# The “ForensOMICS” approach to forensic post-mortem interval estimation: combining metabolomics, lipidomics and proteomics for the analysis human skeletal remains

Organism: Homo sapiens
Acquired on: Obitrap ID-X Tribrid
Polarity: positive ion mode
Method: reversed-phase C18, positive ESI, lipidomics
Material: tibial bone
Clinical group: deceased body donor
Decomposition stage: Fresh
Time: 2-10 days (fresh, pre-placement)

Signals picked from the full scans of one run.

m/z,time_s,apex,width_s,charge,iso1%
901.6269,9,5.5e5,3,-,-
822.5755,9,4.0e5,3,-,-
524.4174,9,3.6e5,4,-,-
822.0734,15,7.6e5,2,-,-
879.6130,15,6.4e5,2,-,-
673.4965,15,5.0e5,2,1,48
761.5487,15,4.7e5,2,2,55
550.4207,15,4.2e5,11,2,42
480.3912,15,4.0e5,2,-,-
866.0996,15,3.6e5,5,-,-
598.4905,18,4.9e5,3,-,-
598.4905,34,4.4e5,9,-,-
683.0007,43,6.1e5,4,-,-
858.6034,43,4.8e5,8,-,-
923.6385,43,4.4e5,2,-,-
558.4183,43,4.0e5,6,-,-
844.5883,43,3.8e5,2,-,-
466.4118,48,1.1e6,4,-,-
879.6129,48,5.6e5,4,-,-
992.7468,48,5.2e5,3,-,-
621.7716,48,4.3e5,4,-,-
534.3887,48,3.9e5,8,-,-
920.6893,48,3.8e5,3,-,-
800.5624,48,3.8e5,9,-,-
844.0866,48,4.4e5,3,-,-
1168.8517,48,4.1e5,3,-,-
792.5646,57,9.4e5,4,1,8
1080.7999,57,5.0e5,4,1,60
527.4039,58,1.7e6,5,2,49
813.5750,58,1.4e6,6,-,-
836.0892,58,1.2e6,5,1,18
510.4379,58,1.1e6,5,1,31
778.0479,58,1.0e6,4,-,-
857.6006,58,9.1e5,4,2,90
563.0701,58,7.6e5,6,-,-
904.6947,58,7.4e5,4,1,33
554.4640,58,7.2e5,5,-,-
880.1152,58,6.5e5,4,1,26
705.0140,58,6.4e5,3,-,-
821.5720,58,6.3e5,5,2,102
672.5275,58,6.0e5,5,-,-
716.5537,58,5.9e5,5,-,-
1036.7736,58,5.7e5,4,-,-
901.6270,58,5.6e5,3,2,96
843.5847,58,5.4e5,5,2,80
629.4702,58,5.2e5,5,1,47
860.6684,58,5.0e5,5,1,62
1124.8263,58,4.9e5,5,-,-
948.7211,58,4.8e5,5,1,62
878.6425,58,4.8e5,5,-,-
636.7821,58,4.5e5,5,3,64
1168.8520,58,4.4e5,4,-,-
598.4904,58,4.3e5,5,1,46
760.5801,58,4.2e5,4,-,-
816.6422,58,4.0e5,5,1,48
761.5492,58,4.0e5,4,1,43
480.3913,58,3.9e5,5,1,39
717.5232,58,3.9e5,5,2,62
771.0535,58,3.9e5,5,-,-
422.3858,59,1.4e6,5,-,-
583.4118,59,4.6e5,4,-,-
510.4017,59,4.5e5,5,-,-
1037.7770,59,3.9e5,5,-,-
436.4012,59,3.7e5,5,-,-
531.3883,89,3.9e5,2,-,-
640.4061,91,4.0e5,5,3,106
493.6519,92,8.7e5,5,3,64
537.6777,92,8.4e5,6,3,99
581.7036,92,7.9e5,3,3,114
567.0284,92,7.8e5,4,3,105
508.6616,92,7.4e5,5,-,-
552.3535,92,7.4e5,9,3,125
596.3794,92,6.4e5,6,3,108
625.7300,92,4.3e5,6,3,97
694.4233,92,2.7e6,7,2,84
716.4369,92,2.4e6,5,2,69
738.4501,92,2.3e6,2,2,55
687.4338,92,1.9e6,4,2,70
753.4732,92,1.9e6,2,2,64
709.4471,92,1.8e6,4,2,68
797.4995,92,1.7e6,2,2,56
731.4602,92,1.7e6,6,2,89
643.4077,92,1.5e6,4,-,-
760.4630,92,1.4e6,3,2,76
841.5250,92,1.4e6,3,2,70
775.4863,92,1.4e6,5,2,98
819.5125,92,1.3e6,3,2,78
782.4758,92,1.2e6,3,2,67
703.5420,92,1.0e6,4,-,-
523.0026,92,8.0e5,6,3,94
1080.7993,92,7.8e5,2,1,44
863.5385,92,7.7e5,3,2,79
857.5999,92,7.4e5,3,-,-
611.0549,92,6.8e5,7,3,64
478.9767,92,6.3e5,5,-,-
443.3365,92,6.2e5,3,-,-
1168.8532,92,6.2e5,3,-,-
907.5643,92,6.1e5,2,-,-
1036.7738,92,5.4e5,14,1,69
948.7207,92,5.4e5,4,1,56
930.0787,92,4.9e5,3,-,-
1008.7431,92,4.8e5,2,-,-
993.7519,92,4.7e5,2,-,-
673.9153,92,4.2e5,4,-,-
421.3539,92,4.1e5,6,-,-
885.5512,92,4.1e5,5,2,109
878.6421,92,4.0e5,5,-,-
920.6891,92,3.9e5,4,-,-
804.4893,92,3.8e5,5,2,109
665.4209,93,1.6e6,4,2,61
621.3942,93,1.1e6,7,1,38
1124.8258,93,5.1e5,11,-,-
820.6011,93,4.8e5,3,-,-
464.3008,93,4.5e5,6,-,-
992.7473,93,4.2e5,17,-,-
1096.7941,93,4.1e5,3,-,-
1140.8219,93,3.8e5,3,-,-
945.4875,93,3.7e5,3,-,-
508.3270,94,7.8e5,5,-,-
995.2217,94,4.3e5,6,-,-
643.9093,95,1.0e6,8,-,-
599.3810,95,9.5e5,4,-,-
621.8961,95,9.3e5,7,2,45
695.4268,95,9.1e5,4,-,-
577.3681,95,8.2e5,6,2,47
555.3548,95,7.3e5,4,2,66
496.3053,95,6.2e5,5,-,-
968.4870,95,4.0e5,4,-,-
584.3578,95,2.6e6,5,2,58
562.3445,95,2.2e6,5,2,74
540.3314,95,1.7e6,5,2,52
533.3420,95,5.7e5,6,2,75
445.7914,95,4.3e5,4,-,-
553.8316,95,3.6e5,5,-,-
505.1779,96,5.3e5,4,-,-
522.2044,97,2.8e6,6,1,26
518.3185,97,1.1e6,4,2,61
467.3029,97,1.1e6,5,-,-
401.2636,97,8.8e5,7,2,44
511.3290,97,8.6e5,7,-,-
443.2742,97,8.6e5,5,-,-
489.3160,97,7.7e5,6,2,61
421.2612,97,6.6e5,4,-,-
630.3483,97,6.4e5,2,-,-
379.2507,97,5.6e5,6,-,-
392.7503,97,5.4e5,5,-,-
550.2354,97,5.1e5,4,-,-
465.2872,97,4.9e5,6,-,-
599.8831,97,4.6e5,7,-,-
685.8835,97,4.4e5,6,-,-
487.3004,97,4.0e5,4,-,-
706.3567,97,3.9e5,3,-,-
834.4968,97,3.9e5,3,-,-
780.4603,97,2.7e6,2,1,43
828.5179,97,2.0e6,2,1,41
516.3031,97,1.8e6,5,1,32
487.1675,97,1.6e6,5,1,24
824.4866,97,1.6e6,2,1,23
868.5119,97,1.2e6,2,-,-
872.5437,97,1.1e6,2,-,-
445.2898,97,1.1e6,4,-,-
423.2769,97,1.0e6,5,2,27
370.7374,97,8.6e5,5,-,-
799.5589,97,7.7e5,7,-,-
653.3359,97,6.8e5,5,-,-
686.3823,97,6.7e5,3,-,-
548.3662,97,6.5e5,4,-,-
916.5696,97,6.3e5,5,-,-
414.7638,97,6.2e5,3,-,-
595.3233,97,6.0e5,5,-,-
697.3653,97,5.5e5,5,-,-
490.2877,97,5.4e5,3,-,-
738.3845,97,5.4e5,3,-,-
680.3722,97,5.2e5,3,-,-
741.3906,97,5.1e5,5,-,-
509.2369,97,5.1e5,2,-,-
593.3067,97,5.1e5,4,-,-
554.2953,97,5.0e5,5,-,-
511.2527,97,4.8e5,5,-,-
667.3460,97,4.8e5,4,-,-
453.2476,97,4.8e5,5,-,-
623.3178,97,4.6e5,6,-,-
720.3700,97,4.2e5,4,-,-
734.3880,97,4.2e5,4,-,-
708.3742,97,4.0e5,5,-,-
572.4341,97,4.0e5,5,-,-
714.8920,97,3.9e5,4,-,-
805.4213,97,3.9e5,2,-,-
505.3186,97,3.8e5,6,-,-
750.4183,97,3.8e5,4,-,-
721.3705,97,3.8e5,4,-,-
481.2435,97,3.8e5,6,-,-
459.2822,98,7.8e5,5,-,-
504.3398,98,7.5e5,5,-,-
663.3489,98,5.4e5,4,-,-
722.3851,98,5.2e5,4,-,-
495.2583,98,5.0e5,4,-,-
566.2943,98,4.7e5,5,-,-
467.2630,98,4.6e5,5,-,-
446.2614,98,4.2e5,4,-,-
927.4667,98,4.1e5,6,-,-
679.3441,98,4.1e5,4,-,-
524.2850,98,3.8e5,6,-,-
415.2557,99,1.7e6,5,-,-
469.2425,99,5.6e5,5,-,-
665.3663,99,5.4e5,5,-,-
637.3337,99,4.4e5,5,-,-
527.1598,99,1.4e6,7,-,-
472.2770,99,7.8e5,5,-,-
365.1073,99,7.3e5,4,-,-
609.3078,99,6.7e5,6,-,-
367.1990,99,5.5e5,5,-,-
396.2256,99,4.5e5,5,-,-
547.2506,99,3.7e5,3,-,-
507.2574,99,3.7e5,5,-,-
489.2454,100,6.7e5,3,-,-
517.2404,100,6.3e5,3,-,-
447.2346,100,6.2e5,2,-,-
376.1973,100,5.8e5,4,-,-
580.3104,100,4.9e5,5,-,-
761.3949,100,4.8e5,4,-,-
382.2101,100,4.7e5,6,-,-
687.3469,100,4.6e5,3,-,-
659.3527,100,4.6e5,9,-,-
702.3966,100,4.4e5,3,-,-
440.2158,100,4.2e5,3,-,-
596.3030,100,4.2e5,5,-,-
742.3893,100,4.1e5,7,-,-
509.2730,100,4.1e5,4,-,-
406.2079,100,4.0e5,3,-,-
505.2405,100,3.9e5,3,-,-
519.2559,100,3.9e5,3,-,-
531.2556,100,3.9e5,3,-,-
645.3012,100,3.8e5,3,-,-
420.1869,100,3.8e5,3,-,-
544.2864,100,3.8e5,3,-,-
398.2045,100,3.7e5,4,-,-
569.3153,100,2.3e6,5,-,-
613.3419,100,1.4e6,5,1,34
397.2097,100,1.0e6,6,-,-
419.1918,100,9.2e5,5,-,-
416.2873,100,9.2e5,5,-,-
657.3687,100,9.1e5,4,-,-
585.2900,100,7.8e5,2,1,38
475.2661,100,5.2e5,6,-,-
673.3371,100,5.1e5,4,-,-
392.1925,100,4.9e5,3,-,-
565.2842,100,4.9e5,5,-,-
434.2028,100,4.8e5,5,-,-
424.2209,100,4.6e5,5,-,-
448.2188,100,3.9e5,6,-,-
533.2715,100,3.9e5,6,-,-
389.1814,100,3.8e5,3,-,-
446.2031,100,3.7e5,3,-,-
417.1763,100,3.7e5,5,-,-
503.2617,100,3.6e5,5,-,-
453.2116,101,2.0e6,2,1,21
497.2378,101,1.6e6,2,-,-
409.1854,101,1.5e6,5,1,18
541.2638,101,1.4e6,2,1,32
365.1591,101,1.1e6,5,-,-
372.2610,101,7.9e5,3,-,-
412.2210,101,7.0e5,4,-,-
629.3159,101,6.8e5,2,-,-
630.3237,101,5.7e5,5,1,37
544.3346,101,4.9e5,5,-,-
588.3607,101,4.9e5,6,-,-
602.2932,101,4.4e5,3,-,-
663.4639,101,4.1e5,2,-,-
619.4414,101,4.1e5,7,-,-
646.4045,101,3.7e5,9,-,-
475.3273,101,3.7e5,5,-,-
453.3453,101,7.5e5,6,-,-
355.1989,103,8.7e5,7,1,21
645.4027,103,8.4e5,6,2,66
623.3891,103,8.4e5,7,2,77
377.1813,103,7.0e5,7,-,-
667.4163,103,5.8e5,7,2,74
500.3084,103,5.0e5,6,-,-
579.3626,104,1.2e6,6,2,66
557.8510,104,1.1e6,6,-,-
601.3759,104,1.0e6,6,2,82
456.2821,104,5.1e5,7,-,-
405.2125,104,3.9e5,6,-,-
353.1831,104,3.7e5,9,-,-
513.3233,105,1.4e6,7,1,30
557.3490,105,1.5e6,6,1,26
373.2686,105,4.4e5,7,-,-
535.3364,106,1.7e6,6,2,57
491.3105,106,1.7e6,6,2,53
469.2973,106,1.4e6,6,2,58
383.2306,106,5.8e5,6,-,-
874.0597,106,5.8e5,5,-,-
632.7451,106,3.9e5,6,-,-
920.5590,107,2.8e6,3,1,54
675.4192,107,1.2e6,3,2,59
1052.6375,107,9.0e5,6,1,49
513.8250,107,8.9e5,8,2,46
697.4294,107,6.6e5,5,2,105
941.4876,107,6.2e5,3,-,-
679.4414,107,5.4e5,5,-,-
756.5356,107,4.7e5,3,-,-
603.0595,107,4.3e5,3,3,105
821.5724,107,4.2e5,3,1,78
573.7089,107,4.1e5,6,3,95
901.6270,107,3.9e5,5,2,131
1140.6902,107,3.8e5,6,1,81
397.2459,107,3.6e5,6,-,-
700.4283,107,3.0e6,6,1,44
807.5191,107,2.4e6,6,2,87
763.9952,107,2.2e6,7,2,60
964.5855,107,2.0e6,3,1,50
829.5321,107,1.6e6,6,2,95
631.8953,107,1.6e6,6,-,-
851.5448,107,1.6e6,3,2,73
609.8821,107,1.6e6,6,2,39
1008.6112,107,1.6e6,3,1,42
653.4065,107,1.5e6,6,2,97
853.4357,107,1.2e6,3,-,-
857.6006,107,1.0e6,3,2,93
799.5587,107,9.6e5,3,-,-
447.2841,107,9.5e5,6,2,49
809.4097,107,9.3e5,3,1,50
897.4612,107,9.1e5,4,-,-
835.5873,107,9.1e5,3,-,-
690.4967,107,8.4e5,2,-,-
734.5238,107,8.3e5,2,-,-
822.0737,107,7.6e5,3,-,-
776.5747,107,7.6e5,3,1,32
721.3577,107,7.4e5,2,-,-
1096.6642,107,7.3e5,6,1,41
591.3887,107,7.2e5,3,-,-
1113.6782,107,7.2e5,2,1,44
547.3621,107,7.1e5,4,-,-
765.3845,107,7.0e5,2,1,42
1156.7005,107,6.9e5,3,1,75
548.3948,107,6.5e5,3,-,-
1168.8507,107,6.3e5,5,1,55
635.4152,107,6.1e5,3,-,-
1080.7999,107,5.9e5,3,1,50
1008.7422,107,5.8e5,3,-,-
572.4340,107,5.5e5,3,-,-
985.5127,107,5.4e5,3,-,-
948.7210,107,5.3e5,5,1,56
1124.8257,107,5.3e5,3,1,81
1036.7731,107,5.1e5,5,1,51
723.4682,107,5.0e5,6,-,-
677.3314,107,5.0e5,4,-,-
443.3364,107,4.7e5,9,-,-
843.5845,107,4.6e5,7,1,43
992.7467,107,4.4e5,7,-,-
767.4934,107,4.4e5,3,-,-
705.0132,107,4.3e5,3,-,-
554.0603,107,4.2e5,4,-,-
503.3361,107,4.1e5,5,-,-
896.0720,107,4.1e5,2,-,-
665.4250,107,4.1e5,5,-,-
879.6130,107,4.1e5,6,-,-
816.6419,107,4.1e5,2,-,-
880.6168,107,4.1e5,4,-,-
924.1403,107,4.1e5,5,-,-
749.0402,107,4.0e5,2,-,-
621.3987,107,3.9e5,6,-,-
577.3725,107,3.9e5,6,-,-
1184.8466,107,3.7e5,4,-,-
719.4676,109,2.7e6,9,2,67
763.4933,109,2.6e6,7,-,-
543.3414,109,2.3e6,7,2,65
565.3544,109,2.2e6,7,2,62
656.4021,109,2.0e6,6,1,40
587.3675,109,2.0e6,6,2,63
675.4415,109,2.0e6,9,1,31
786.0082,109,1.8e6,7,1,24
609.3806,109,1.7e6,7,-,-
631.3936,109,1.5e6,6,1,32
1024.6218,109,1.1e6,10,1,64
1068.6482,109,9.3e5,7,1,64
1112.6744,109,7.9e5,5,-,-
536.3368,109,7.2e5,11,-,-
873.5573,109,5.5e5,6,-,-
588.7188,109,3.8e5,7,-,-
697.4545,110,2.5e6,9,2,60
521.3285,110,1.7e6,8,2,61
612.3754,110,1.2e6,5,1,33
568.3493,110,7.7e5,7,1,35
477.3026,112,4.8e5,7,2,66
936.5692,114,2.7e6,5,1,61
653.4286,114,1.8e6,8,2,64
980.5956,114,1.8e6,7,1,54
499.3156,114,1.5e6,8,2,54
675.9432,114,1.4e6,9,-,-
631.4156,114,1.4e6,7,2,71
683.4255,114,6.3e5,5,2,81
705.4389,114,5.3e5,6,2,88
524.3232,114,4.6e5,7,-,-
639.3993,114,1.1e6,6,2,78
609.4022,114,9.0e5,6,2,71
661.4125,114,8.7e5,5,2,85
587.8910,114,5.7e5,4,-,-
587.3894,114,4.9e5,6,1,34
